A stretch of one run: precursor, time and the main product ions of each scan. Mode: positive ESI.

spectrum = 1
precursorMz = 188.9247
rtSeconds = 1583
No.	peak_mz	abundance
1	53.0094	2
2	55.9665	2
3	56.9041	2
4	61.9470	2
5	63.9693	2
6	64.0784	2
7	65.9936	4
8	120.0237	18
9	142.9871	4
10	143.1545	10
11	143.9948	4
12	145.0423	100
13	149.1319	3
14	156.9529	3
15	158.1046	3
16	175.1637	3
$$$$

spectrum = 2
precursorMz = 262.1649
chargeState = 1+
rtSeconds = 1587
No.	peak_mz	abundance
1	62.8939	6
2	86.8946	7
3	93.9566	7
4	119.1457	6
5	120.0236	59
6	128.0856	7
7	146.0630	6
8	154.1282	6
9	167.1579	6
10	172.8616	20
11	181.9509	100
12	190.8721	19
13	210.8297	7
14	218.8675	21
15	218.9279	9
16	219.8616	43
17	220.0540	7
18	245.8406	12
$$$$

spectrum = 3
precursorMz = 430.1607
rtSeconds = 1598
No.	peak_mz	abundance
1	120.0236	24
2	208.9531	25
3	210.9496	6
4	275.1694	3
5	280.8914	3
6	318.9223	50
7	319.0268	3
8	319.9246	7
9	320.9192	100
10	331.7967	16
11	341.0167	3
12	342.0183	13
13	347.8491	6
14	350.1590	3
15	360.0265	4
16	385.1030	53
17	385.2061	5
18	413.0763	12
$$$$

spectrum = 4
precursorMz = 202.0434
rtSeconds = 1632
No.	peak_mz	abundance
1	94.0652	2
2	108.0444	100
3	109.0478	5
4	113.8481	2
5	118.0090	2
6	119.9749	2
7	120.0236	17
8	129.9823	5
9	132.1482	3
10	133.9826	2
11	136.0054	4
12	146.1176	7
13	167.8446	3
14	173.9261	7
15	173.9541	3
16	184.0760	10
17	184.9400	4
18	197.9261	10
$$$$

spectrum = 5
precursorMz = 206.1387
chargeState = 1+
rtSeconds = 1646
No.	peak_mz	abundance
1	51.9272	6
2	52.0172	6
3	53.9265	6
4	56.9396	6
5	60.9409	6
6	65.9145	7
7	99.0171	6
8	120.0236	46
9	125.9394	6
10	147.9444	7
11	165.9119	12
12	165.9683	6
13	172.1570	100
14	175.9768	10
15	176.8807	6
16	188.1283	8
17	188.9060	8
18	196.2258	6
$$$$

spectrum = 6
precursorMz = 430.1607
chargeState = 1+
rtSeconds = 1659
No.	peak_mz	abundance
1	120.0237	16
2	169.9114	3
3	208.9532	20
4	210.9505	10
5	311.8043	3
6	318.9222	54
7	319.9251	12
8	320.9192	74
9	331.7967	16
10	341.0189	4
11	342.0187	15
12	347.8499	8
13	360.0283	6
14	368.0776	8
15	384.7661	5
16	385.1031	100
17	385.2070	13
18	413.0768	6
$$$$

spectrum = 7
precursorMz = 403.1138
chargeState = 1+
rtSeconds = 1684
No.	peak_mz	abundance
1	119.9950	3
2	120.0236	16
3	126.0538	2
4	171.0685	2
5	193.8395	2
6	221.1571	2
7	235.0071	2
8	249.1132	2
9	262.7222	2
10	267.8647	2
11	297.7907	2
12	303.8850	2
13	315.1452	2
14	338.3102	2
15	340.0450	6
16	358.0557	100
17	367.2763	2
18	384.7659	22
$$$$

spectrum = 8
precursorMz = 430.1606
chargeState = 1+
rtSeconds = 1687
No.	peak_mz	abundance
1	120.0237	9
2	134.9312	2
3	208.9532	15
4	210.9500	10
5	237.2526	2
6	248.7215	2
7	313.6852	1
8	318.9221	48
9	318.9500	2
10	320.9192	100
11	341.3504	2
12	343.0157	3
13	352.9982	1
14	385.1015	3
15	385.2062	3
16	386.1062	29
17	386.2101	13
18	413.0772	12
$$$$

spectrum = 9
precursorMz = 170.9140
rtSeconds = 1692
No.	peak_mz	abundance
1	62.8966	4
2	119.0046	4
3	120.0236	34
4	136.0054	7
5	150.1627	5
6	152.9035	20
7	153.0914	6
8	154.0498	26
9	170.9141	100
$$$$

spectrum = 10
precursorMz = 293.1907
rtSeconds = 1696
No.	peak_mz	abundance
1	120.0235	1
2	123.1168	5
3	145.0496	2
4	193.1385	100
5	202.1074	15
6	206.1464	3
7	234.1777	5
8	243.1454	1
9	247.8752	1
10	259.9074	2
11	274.9308	5
$$$$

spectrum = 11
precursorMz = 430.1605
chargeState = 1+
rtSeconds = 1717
No.	peak_mz	abundance
1	120.0236	9
2	201.7957	1
3	208.9529	6
4	220.0733	1
5	298.8186	1
6	300.3385	1
7	318.9222	10
8	319.9259	3
9	320.9195	16
10	331.7966	6
11	341.0182	5
12	342.0175	14
13	347.8503	3
14	360.0289	4
15	368.0765	12
16	379.3299	1
17	385.1030	100
18	385.2070	12
$$$$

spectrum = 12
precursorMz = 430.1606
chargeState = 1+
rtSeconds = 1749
No.	peak_mz	abundance
1	120.0237	8
2	127.9207	2
3	208.9533	20
4	210.9505	8
5	318.9221	45
6	320.9193	100
7	321.9228	1
8	326.7014	1
9	341.0172	2
10	343.0152	6
11	360.8307	1
12	369.0800	2
13	374.1747	1
14	385.1023	2
15	386.1059	18
16	386.2113	2
17	388.6859	1
18	413.0765	11
$$$$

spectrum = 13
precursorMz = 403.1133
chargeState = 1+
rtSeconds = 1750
No.	peak_mz	abundance
1	120.0236	20
2	129.0936	3
3	131.1243	2
4	156.1481	2
5	170.1882	2
6	188.1591	2
7	203.0621	2
8	234.9726	2
9	265.3139	2
10	282.2648	2
11	295.3598	2
12	296.1443	2
13	299.2876	2
14	330.4023	2
15	333.0422	2
16	358.0557	100
17	384.7660	36
18	385.0809	2
$$$$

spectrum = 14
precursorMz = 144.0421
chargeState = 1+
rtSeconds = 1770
No.	peak_mz	abundance
1	59.0531	6
2	61.0222	6
3	96.9747	6
4	98.0962	8
5	98.9823	7
6	99.9697	7
7	100.0046	15
8	103.9549	7
9	116.0031	38
10	119.0344	6
11	120.0236	100
12	127.0080	24
13	136.0059	7
$$$$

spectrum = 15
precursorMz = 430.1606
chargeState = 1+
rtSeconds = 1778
No.	peak_mz	abundance
1	120.0238	5
2	193.1691	1
3	208.9533	2
4	229.0964	1
5	257.7419	1
6	267.0432	1
7	318.9218	3
8	319.9254	3
9	320.9198	6
10	322.7147	1
11	331.7964	6
12	342.0178	4
13	347.8485	2
14	368.0766	13
15	384.7672	2
16	385.1030	100
17	385.2067	12
18	413.0761	3
$$$$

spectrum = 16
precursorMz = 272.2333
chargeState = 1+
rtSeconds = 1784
No.	peak_mz	abundance
1	60.0227	6
2	69.0399	6
3	80.9798	6
4	120.0236	100
5	165.1590	6
6	168.0198	7
7	171.7891	6
8	185.8802	6
9	190.9400	34
10	193.9302	12
11	217.2039	7
12	226.9281	31
13	226.9630	10
14	253.8961	11
15	254.0470	7
16	255.1698	15
$$$$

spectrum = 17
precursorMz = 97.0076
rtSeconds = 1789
No.	peak_mz	abundance
1	60.9866	5
2	65.0968	4
3	68.9891	4
4	70.0336	3
5	78.9970	100
6	81.0157	4
7	82.9142	4
8	97.0077	12
$$$$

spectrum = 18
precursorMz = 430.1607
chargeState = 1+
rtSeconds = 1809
No.	peak_mz	abundance
1	113.1553	1
2	120.0236	7
3	130.1616	1
4	149.9267	2
5	190.9749	2
6	208.9533	14
7	210.9503	10
8	218.9630	2
9	252.7379	1
10	263.0755	2
11	318.9222	51
12	320.9193	100
13	343.0137	5
14	369.0806	3
15	377.2740	2
16	386.1056	19
17	413.0769	10
$$$$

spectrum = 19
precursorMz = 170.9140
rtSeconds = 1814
No.	peak_mz	abundance
1	56.9139	5
2	81.0768	5
3	115.9826	6
4	120.0236	38
5	120.0561	6
6	124.9233	6
7	135.8470	6
8	136.0060	6
9	152.9037	6
10	154.0499	26
11	167.0908	5
12	167.9176	5
13	170.9140	100
$$$$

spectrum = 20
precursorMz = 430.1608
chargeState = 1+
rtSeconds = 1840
No.	peak_mz	abundance
1	120.0237	15
2	155.0004	1
3	165.0029	1
4	203.8056	2
5	208.9528	4
6	210.9498	2
7	302.2309	1
8	308.9002	2
9	318.9224	12
10	319.9244	4
11	320.9192	18
12	331.7980	3
13	341.0197	1
14	342.0171	4
15	368.0765	13
16	385.1030	100
17	385.2065	6
18	413.0790	3
$$$$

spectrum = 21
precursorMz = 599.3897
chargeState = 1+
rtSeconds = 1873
No.	peak_mz	abundance
1	184.1696	19
2	185.1730	10
3	202.1073	4
4	216.1231	54
5	217.1266	21
6	298.2014	48
7	299.2048	45
8	302.1964	26
9	303.1996	16
10	367.2611	4
11	385.2698	7
12	386.2740	16
13	459.2711	8
14	460.2737	12
15	467.3490	8
16	468.3520	26
17	499.3015	43
18	500.3049	100
$$$$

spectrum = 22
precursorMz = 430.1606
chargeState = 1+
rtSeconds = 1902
No.	peak_mz	abundance
1	120.0236	10
2	208.9534	6
3	210.9503	2
4	273.2301	2
5	318.9220	13
6	319.9258	4
7	320.9196	16
8	331.7973	4
9	341.0169	3
10	342.0175	16
11	347.8470	2
12	360.0282	4
13	368.0766	15
14	385.1030	100
15	385.2056	4
16	412.0604	2
17	412.2460	2
18	413.0776	9
$$$$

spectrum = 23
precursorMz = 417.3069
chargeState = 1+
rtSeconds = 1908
No.	peak_mz	abundance
1	116.8836	3
2	118.9183	3
3	120.0236	24
4	120.9610	3
5	147.0548	3
6	203.1102	3
7	211.2175	3
8	216.1226	3
9	282.8740	4
10	318.8958	100
11	329.9565	3
12	336.9066	79
13	342.2123	3
14	356.0720	3
15	364.0564	3
16	372.2307	5
17	398.7943	4
18	398.8623	7
$$$$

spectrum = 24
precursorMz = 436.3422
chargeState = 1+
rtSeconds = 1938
No.	peak_mz	abundance
1	120.0234	12
2	209.1649	31
3	210.1487	23
4	210.1686	12
5	211.1529	9
6	226.1915	54
7	227.1948	21
8	251.1620	5
9	322.9157	7
10	324.9126	10
11	336.2281	83
12	337.2314	100
13	337.9732	10
14	375.8368	6
15	389.8498	6
16	391.2841	21
17	417.3222	21
18	418.3257	53
$$$$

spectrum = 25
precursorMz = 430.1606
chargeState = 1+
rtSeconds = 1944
No.	peak_mz	abundance
1	113.1415	2
2	120.0236	5
3	208.9535	15
4	210.9503	8
5	218.9848	2
6	305.0598	2
7	318.9223	55
8	320.9193	100
9	334.0035	2
10	343.0152	4
11	369.0796	4
12	385.1047	2
13	386.1056	25
14	386.1451	2
15	388.6837	2
16	395.0657	7
17	413.0768	58
18	414.0795	5
$$$$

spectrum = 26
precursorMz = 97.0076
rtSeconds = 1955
No.	peak_mz	abundance
1	51.8997	5
2	62.9901	5
3	67.0955	5
4	78.9970	100
5	84.0940	6
$$$$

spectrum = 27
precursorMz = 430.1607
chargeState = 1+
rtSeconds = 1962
No.	peak_mz	abundance
1	118.9840	2
2	120.0235	7
3	208.9527	4
4	210.1043	2
5	266.7267	2
6	267.3370	2
7	318.9218	6
8	320.9190	13
9	331.7963	2
10	335.7043	2
11	342.0185	4
12	351.3731	2
13	368.0767	14
14	385.1031	100
15	385.2046	2
16	393.1369	2
17	395.0655	3
18	413.0770	18
$$$$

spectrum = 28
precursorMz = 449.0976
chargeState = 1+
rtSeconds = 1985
No.	peak_mz	abundance
1	120.0237	25
2	205.1336	72
3	209.1649	46
4	210.1490	9
5	215.9114	5
6	245.1861	13
7	294.3352	5
8	312.3266	5
9	317.7660	5
10	321.2653	26
11	336.2279	90
12	354.2393	23
13	378.0409	12
14	396.0522	7
15	413.2667	6
16	414.2485	8
17	431.0872	64
18	431.2776	100
$$$$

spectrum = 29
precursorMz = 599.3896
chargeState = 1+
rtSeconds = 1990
No.	peak_mz	abundance
1	202.1076	8
2	216.1232	44
3	217.1265	16
4	298.2014	83
5	299.2050	55
6	302.1961	19
7	303.1998	14
8	385.2698	88
9	386.2733	100
10	411.2844	4
11	416.2281	49
12	417.2312	47
13	425.3100	4
14	467.3481	31
15	468.3512	52
16	500.3043	4
17	538.3363	6
18	539.3398	5
$$$$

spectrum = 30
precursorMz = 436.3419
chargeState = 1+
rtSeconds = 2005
No.	peak_mz	abundance
1	120.0236	21
2	163.1782	6
3	209.1649	22
4	210.1490	18
5	210.1683	11
6	211.1523	8
7	226.1914	56
8	227.1948	29
9	322.9196	7
10	324.9139	13
11	336.2282	62
12	337.2315	81
13	337.9708	10
14	386.4221	7
15	391.2844	100
16	393.7051	6
17	417.3210	17
18	418.3260	46
$$$$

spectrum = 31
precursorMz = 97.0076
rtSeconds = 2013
No.	peak_mz	abundance
1	51.9198	3
2	63.9446	3
3	72.0883	3
4	75.8910	4
5	78.9970	100
6	88.0734	3
7	89.8718	3
8	97.0078	5
$$$$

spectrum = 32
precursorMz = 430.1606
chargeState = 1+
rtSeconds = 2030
No.	peak_mz	abundance
1	120.0237	3
2	197.0921	1
3	208.9533	8
4	210.9505	5
5	214.0667	1
6	267.2703	1
7	318.9223	23
8	320.9192	46
9	343.0151	4
10	354.0510	1
11	385.2433	53
12	386.0872	99
13	386.2464	23
14	395.0663	13
15	412.2824	5
16	413.0334	1
17	413.0768	100
18	413.2797	1
$$$$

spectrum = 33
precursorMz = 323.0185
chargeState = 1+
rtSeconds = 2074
No.	peak_mz	abundance
1	223.0391	1
2	251.0340	11
3	295.0238	14
4	304.0240	100
5	305.0275	23
6	323.0186	16
$$$$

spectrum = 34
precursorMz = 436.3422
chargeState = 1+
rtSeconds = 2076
No.	peak_mz	abundance
1	120.0235	12
2	209.1646	23
3	210.1492	17
4	210.1686	14
5	211.1519	6
6	226.1913	43
7	227.1948	24
8	322.9161	5
9	323.9195	6
10	324.9133	10
11	336.2281	76
12	337.2315	100
13	337.9730	7
14	387.7419	4
15	391.2843	18
16	417.3224	21
17	418.0670	4
18	418.3258	47
$$$$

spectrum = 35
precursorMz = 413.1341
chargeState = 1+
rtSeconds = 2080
No.	peak_mz	abundance
1	120.0237	2
2	209.1649	2
3	227.1755	1
4	297.2171	2
5	351.0682	1
6	368.0765	13
7	369.0800	100
8	369.2068	1
9	378.1165	7
10	395.0662	8
11	395.3380	3
12	396.0685	8
13	396.1272	61
14	396.3384	1
$$$$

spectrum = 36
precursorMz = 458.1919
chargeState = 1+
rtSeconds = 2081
No.	peak_mz	abundance
1	118.9686	3
2	120.0236	10
3	217.2473	4
4	300.6731	3
5	331.2161	3
6	348.1291	3
7	350.0663	6
8	351.0692	11
9	357.1806	3
10	365.2085	4
11	371.3466	4
12	386.0874	17
13	396.1301	6
14	413.1340	7
15	414.0848	5
16	414.1376	100
17	441.1277	13
18	442.3172	7
$$$$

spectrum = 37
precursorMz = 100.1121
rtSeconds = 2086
No.	peak_mz	abundance
1	51.8637	5
2	52.2177	5
3	56.7571	4
4	63.7066	4
5	69.6660	5
6	72.0681	100
7	81.1287	4
8	82.4898	6
9	83.1600	4
10	83.4789	4
11	86.2652	4
12	93.3194	5
13	93.3914	4
14	95.9350	4
$$$$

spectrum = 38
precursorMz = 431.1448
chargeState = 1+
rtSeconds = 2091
No.	peak_mz	abundance
1	120.0236	2
2	208.9533	2
3	210.9501	1
4	318.9222	6
5	320.9193	12
6	385.2426	2
7	386.0871	100
8	395.0667	2
9	413.0767	16
$$$$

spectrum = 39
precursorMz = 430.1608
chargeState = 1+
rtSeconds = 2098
No.	peak_mz	abundance
1	113.1058	3
2	120.0237	11
3	208.9535	9
4	210.9496	4
5	318.9219	20
6	319.9239	4
7	320.9192	33
8	334.1281	4
9	341.0186	4
10	342.0173	15
11	351.0871	3
12	360.0291	5
13	368.0764	14
14	385.1031	100
15	385.2428	33
16	395.0673	5
17	412.0408	4
18	413.0768	52
$$$$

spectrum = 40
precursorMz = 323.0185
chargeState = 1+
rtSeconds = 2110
No.	peak_mz	abundance
1	120.0235	1
2	223.0391	3
3	224.0420	1
4	251.0340	29
5	252.0373	6
6	267.0288	1
7	278.0450	1
8	279.0289	3
9	295.0237	38
10	296.0271	9
11	304.0241	1
12	305.0276	29
13	306.0294	8
14	306.0761	2
15	323.0186	100
$$$$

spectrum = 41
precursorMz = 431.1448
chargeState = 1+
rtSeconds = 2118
No.	peak_mz	abundance
1	120.0236	2
2	210.9500	1
3	319.9243	1
4	320.9195	6
5	321.9218	2
6	322.9157	3
7	386.0871	12
8	387.0907	100
9	414.0802	11
$$$$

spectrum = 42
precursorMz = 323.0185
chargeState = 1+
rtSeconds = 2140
No.	peak_mz	abundance
1	175.0023	1
2	223.0389	2
3	251.0340	21
4	295.0237	29
5	304.0240	100
6	305.0275	21
7	323.0186	33
$$$$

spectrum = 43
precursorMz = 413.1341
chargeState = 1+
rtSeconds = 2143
No.	peak_mz	abundance
1	120.0236	3
2	345.2941	1
3	368.0766	12
4	369.0800	100
5	378.1159	3
6	395.0660	4
7	396.0681	4
8	396.1272	36
9	396.7672	1
$$$$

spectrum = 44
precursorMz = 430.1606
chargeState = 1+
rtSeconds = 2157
No.	peak_mz	abundance
1	120.0237	26
2	208.9534	8
3	210.9503	4
4	279.0285	9
5	304.0216	3
6	318.9225	21
7	319.9257	8
8	320.9191	44
9	324.7866	4
10	342.0175	18
11	360.0300	6
12	367.0928	4
13	368.0757	16
14	385.1032	100
15	385.2411	10
16	395.0665	6
17	412.0447	4
18	413.0770	54
$$$$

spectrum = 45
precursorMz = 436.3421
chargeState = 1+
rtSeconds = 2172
No.	peak_mz	abundance
1	120.0237	9
2	182.1542	3
3	209.1649	25
4	210.1489	18
5	210.1684	12
6	211.1519	9
7	226.1915	63
8	227.1949	29
9	322.9170	4
10	324.9123	4
11	326.2797	3
12	335.2447	5
13	336.2281	100
14	337.2316	85
15	375.0197	8
16	417.3224	27
17	418.0582	3
18	418.3260	40
$$$$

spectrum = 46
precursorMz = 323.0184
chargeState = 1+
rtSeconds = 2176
No.	peak_mz	abundance
1	120.0237	1
2	175.0026	1
3	223.0389	4
4	224.0424	1
5	239.0340	1
6	251.0339	35
7	252.0373	4
8	267.0288	1
9	295.0237	48
10	296.0271	6
11	305.0276	11
12	306.0289	2
13	306.0763	1
14	323.0186	100
$$$$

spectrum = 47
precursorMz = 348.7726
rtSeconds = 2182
No.	peak_mz	abundance
1	210.1489	5
2	227.1755	5
3	228.1594	3
4	276.7278	34
5	277.2295	9
6	285.2410	6
7	285.7428	2
8	303.0401	13
9	321.0507	40
10	331.0714	7
11	331.2542	6
12	331.7559	2
13	337.2123	3
14	339.7678	2
15	340.2593	100
16	340.7610	48
17	343.3063	5
$$$$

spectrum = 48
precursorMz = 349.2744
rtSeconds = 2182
No.	peak_mz	abundance
1	210.1490	3
2	227.1755	4
3	228.1595	2
4	276.7278	23
5	277.2295	7
6	285.2411	5
7	285.7427	2
8	303.0401	9
9	321.0507	33
10	331.0714	6
11	331.2542	3
12	331.7559	1
13	337.2125	2
14	339.7679	2
15	340.2593	100
16	340.7610	47
17	343.3066	3
$$$$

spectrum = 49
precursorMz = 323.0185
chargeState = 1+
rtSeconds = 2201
No.	peak_mz	abundance
1	120.0236	1
2	175.0024	2
3	223.0390	7
4	239.0340	1
5	251.0340	62
6	267.0289	2
7	295.0237	83
8	304.0241	100
9	305.0276	23
10	306.0758	2
11	323.0186	76
$$$$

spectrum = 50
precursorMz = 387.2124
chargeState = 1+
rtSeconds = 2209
No.	peak_mz	abundance
1	120.0236	5
2	241.1548	3
3	242.1387	6
4	245.1858	5
5	255.1698	1
6	259.1651	2
7	325.2122	1
8	337.2123	6
9	351.0695	9
10	351.1910	3
11	355.2224	8
12	369.0800	100
13	369.2020	30
14	369.2383	25
15	370.0814	1
$$$$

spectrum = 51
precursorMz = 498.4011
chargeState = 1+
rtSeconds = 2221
No.	peak_mz	abundance
1	244.2017	3
2	245.2069	3
3	255.1711	4
4	256.1751	5
5	337.2130	8
6	338.2178	7
7	354.2390	7
8	355.2408	8
9	372.2499	4
10	372.3055	8
11	409.9731	5
12	471.3756	9
13	481.1049	5
14	481.3030	11
15	481.3589	24
16	481.7368	13
17	482.1078	4
18	482.3430	100
$$$$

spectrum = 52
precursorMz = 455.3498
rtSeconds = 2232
No.	peak_mz	abundance
1	182.1540	1
2	209.1650	21
3	210.1490	6
4	210.1682	20
5	211.1522	6
6	226.1915	8
7	227.1949	7
8	228.1594	1
9	229.1628	1
10	326.2805	2
11	327.2839	4
12	336.2283	8
13	337.2316	23
14	344.3104	2
15	418.3260	8
16	436.3363	100
17	437.3393	14
18	455.3495	72
$$$$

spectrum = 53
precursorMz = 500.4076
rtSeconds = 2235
No.	peak_mz	abundance
1	330.4071	5
2	337.2095	6
3	338.2163	7
4	341.2634	6
5	344.3099	5
6	347.1385	6
7	386.3197	9
8	408.0032	5
9	409.9710	8
10	450.3128	7
11	455.3472	11
12	456.3266	11
13	464.2918	12
14	481.7343	16
15	482.3054	100
16	482.3369	17
17	483.3091	10
18	483.3528	16
$$$$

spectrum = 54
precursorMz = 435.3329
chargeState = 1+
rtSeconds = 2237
No.	peak_mz	abundance
1	182.1553	6
2	209.1665	41
3	210.1504	26
4	210.1697	4
5	211.1537	2
6	226.1930	45
7	227.1965	7
8	228.1610	8
9	308.2719	3
10	309.2559	6
11	318.2202	2
12	326.2827	4
13	335.2469	9
14	336.2304	100
15	337.2338	21
16	417.3255	37
17	418.3288	9
18	435.3362	36
$$$$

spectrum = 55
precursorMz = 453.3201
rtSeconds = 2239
No.	peak_mz	abundance
1	182.1543	1
2	209.1653	19
3	210.1492	7
4	226.1917	11
5	228.1598	2
6	326.2808	2
7	335.2449	2
8	336.2286	22
9	337.2321	1
10	343.3073	3
11	417.3235	5
12	435.3338	100
13	436.3371	20
$$$$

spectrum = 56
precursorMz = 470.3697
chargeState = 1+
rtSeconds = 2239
No.	peak_mz	abundance
1	120.0235	9
2	209.1651	7
3	210.1683	6
4	226.1441	15
5	227.1472	12
6	227.1759	3
7	228.1787	4
8	243.1702	11
9	244.1736	10
10	336.2001	5
11	343.3063	3
12	344.3105	4
13	353.2072	6
14	354.2107	21
15	434.3212	11
16	435.3339	4
17	452.3314	100
18	453.3161	10
$$$$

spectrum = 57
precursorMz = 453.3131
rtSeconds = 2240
No.	peak_mz	abundance
1	182.1544	1
2	209.1655	19
3	210.1494	7
4	226.1919	12
5	228.1600	2
6	326.2811	2
7	335.2451	2
8	336.2289	22
9	337.2324	2
10	343.3076	3
11	417.3239	6
12	435.3341	100
13	436.3375	21
$$$$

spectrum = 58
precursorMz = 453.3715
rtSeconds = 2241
No.	peak_mz	abundance
1	209.1661	15
2	210.1502	5
3	226.1927	8
4	228.1608	1
5	326.2821	2
6	335.2462	2
7	336.2301	17
8	343.3087	2
9	417.3251	4
10	435.3355	100
11	436.3392	6
$$$$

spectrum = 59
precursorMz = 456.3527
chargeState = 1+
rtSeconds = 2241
No.	peak_mz	abundance
1	209.1650	19
2	210.1489	4
3	210.1683	23
4	211.1522	6
5	211.1715	10
6	212.1551	3
7	226.1914	6
8	227.1948	7
9	228.1983	3
10	328.2870	3
11	336.2284	3
12	337.2318	12
13	338.2344	20
14	419.3291	8
15	435.3334	5
16	437.3391	100
17	438.3422	9
18	456.3521	32
$$$$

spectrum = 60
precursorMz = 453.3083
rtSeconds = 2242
No.	peak_mz	abundance
1	209.1651	17
2	210.1491	6
3	226.1916	9
4	228.1597	1
5	326.2806	2
6	335.2446	2
7	336.2284	19
8	343.3071	2
9	417.3231	5
10	435.3334	100
11	436.3370	9
$$$$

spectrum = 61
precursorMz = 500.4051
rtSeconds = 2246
No.	peak_mz	abundance
1	207.2008	5
2	232.1201	5
3	238.7960	5
4	245.8128	5
5	318.2497	5
6	336.2321	5
7	338.2148	16
8	340.0380	5
9	348.0883	5
10	355.2392	8
11	369.2166	5
12	383.2378	18
13	386.3232	8
14	446.2841	7
15	456.3271	14
16	464.2946	12
17	482.3057	100
18	482.3457	8
$$$$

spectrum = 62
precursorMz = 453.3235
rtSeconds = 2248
No.	peak_mz	abundance
1	209.1662	14
2	210.1502	4
3	226.1928	7
4	326.2822	2
5	335.2462	1
6	336.2301	14
7	343.3087	2
8	417.3251	4
9	435.3355	100
$$$$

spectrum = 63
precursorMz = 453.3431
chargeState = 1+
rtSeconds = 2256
No.	peak_mz	abundance
1	182.1553	1
2	209.1664	22
3	210.1504	7
4	226.1930	11
5	228.1610	2
6	326.2826	3
7	335.2467	2
8	336.2305	21
9	337.2340	1
10	343.3093	3
11	417.3257	5
12	435.3362	100
13	436.3395	23
14	453.3469	14
$$$$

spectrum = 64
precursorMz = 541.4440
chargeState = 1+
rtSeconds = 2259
No.	peak_mz	abundance
1	157.0827	7
2	201.1023	100
3	202.1079	7
4	284.0754	6
5	284.3354	7
6	306.9127	7
7	366.1425	8
8	386.7535	7
9	413.2561	7
10	453.3435	81
11	486.3366	19
12	506.1055	10
13	511.9683	7
14	523.1125	52
15	523.2271	7
16	523.3345	20
17	524.3413	9
18	533.3580	7
$$$$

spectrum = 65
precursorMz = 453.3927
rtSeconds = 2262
No.	peak_mz	abundance
1	209.1652	12
2	210.1492	3
3	226.1918	6
4	326.2808	1
5	335.2447	1
6	336.2286	12
7	343.3073	2
8	417.3232	3
9	435.3336	100
$$$$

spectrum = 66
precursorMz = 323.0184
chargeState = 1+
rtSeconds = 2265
No.	peak_mz	abundance
1	175.0024	1
2	223.0390	8
3	239.0340	1
4	251.0339	68
5	267.0289	2
6	295.0237	92
7	304.0241	46
8	305.0275	10
9	323.0186	100
$$$$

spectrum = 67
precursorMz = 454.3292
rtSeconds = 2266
No.	peak_mz	abundance
1	182.1539	1
2	209.1650	38
3	210.1490	8
4	210.1683	6
5	211.1524	2
6	226.1915	12
7	227.1757	1
8	227.1950	2
9	228.1594	2
10	326.2806	3
11	335.2442	2
12	336.2283	23
13	337.2317	6
14	343.3068	2
15	417.3225	5
16	418.3262	3
17	435.3333	100
18	436.3366	50
$$$$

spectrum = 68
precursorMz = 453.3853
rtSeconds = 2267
No.	peak_mz	abundance
1	209.1652	13
2	210.1492	4
3	226.1917	6
4	326.2807	2
5	335.2446	1
6	336.2285	14
7	343.3072	2
8	417.3232	4
9	435.3335	100
$$$$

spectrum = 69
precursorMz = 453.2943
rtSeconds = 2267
No.	peak_mz	abundance
1	209.1653	14
2	210.1493	4
3	226.1918	8
4	326.2809	2
5	335.2449	1
6	336.2287	15
7	343.3075	2
8	417.3235	4
9	435.3338	100
$$$$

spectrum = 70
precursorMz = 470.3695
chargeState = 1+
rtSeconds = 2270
No.	peak_mz	abundance
1	120.0237	20
2	132.1510	4
3	161.1638	4
4	170.1561	4
5	187.1994	4
6	209.1646	12
7	210.1485	7
8	221.1059	4
9	221.1945	4
10	243.0870	4
11	336.2269	7
12	337.2129	12
13	343.3071	6
14	435.3339	14
15	451.3264	6
16	452.7812	52
17	453.3329	100
18	454.0998	5
$$$$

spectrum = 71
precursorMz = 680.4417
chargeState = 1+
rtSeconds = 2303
No.	peak_mz	abundance
1	209.1650	2
2	265.1648	2
3	309.1910	4
4	336.2285	3
5	353.2172	4
6	397.2436	3
7	435.3334	9
8	436.3370	3
9	441.2699	3
10	452.3598	3
11	485.2964	2
12	503.3063	2
13	547.3327	5
14	591.3590	7
15	635.3853	100
16	661.5015	24
17	662.5048	26
18	663.5090	2
$$$$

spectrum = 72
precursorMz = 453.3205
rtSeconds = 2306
No.	peak_mz	abundance
1	209.1653	13
2	210.1493	4
3	226.1918	6
4	326.2808	1
5	335.2447	1
6	336.2286	13
7	343.3073	2
8	417.3232	3
9	435.3336	100
$$$$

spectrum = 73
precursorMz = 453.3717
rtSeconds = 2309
No.	peak_mz	abundance
1	209.1651	14
2	210.1491	4
3	226.1917	7
4	228.1595	1
5	326.2806	2
6	335.2447	1
7	336.2284	15
8	343.3070	2
9	417.3230	4
10	435.3334	100
$$$$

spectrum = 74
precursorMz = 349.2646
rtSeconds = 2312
No.	peak_mz	abundance
1	210.1490	3
2	227.1755	2
3	228.1595	2
4	276.7278	20
5	277.2296	1
6	285.2410	2
7	303.0401	8
8	321.0507	30
9	331.0714	5
10	331.2541	2
11	337.2123	2
12	340.2593	100
13	340.7610	7
14	343.3066	3
$$$$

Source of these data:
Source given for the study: environmental samples
Acquired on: LTQ Orbitrap Velos Pro
Treatment: DBNPA biocide
Microcosm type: biotic
Time: day 28
Setting: East Elk stream
Health: hydraulic fracturing unimpacted
Material: stream water
Project: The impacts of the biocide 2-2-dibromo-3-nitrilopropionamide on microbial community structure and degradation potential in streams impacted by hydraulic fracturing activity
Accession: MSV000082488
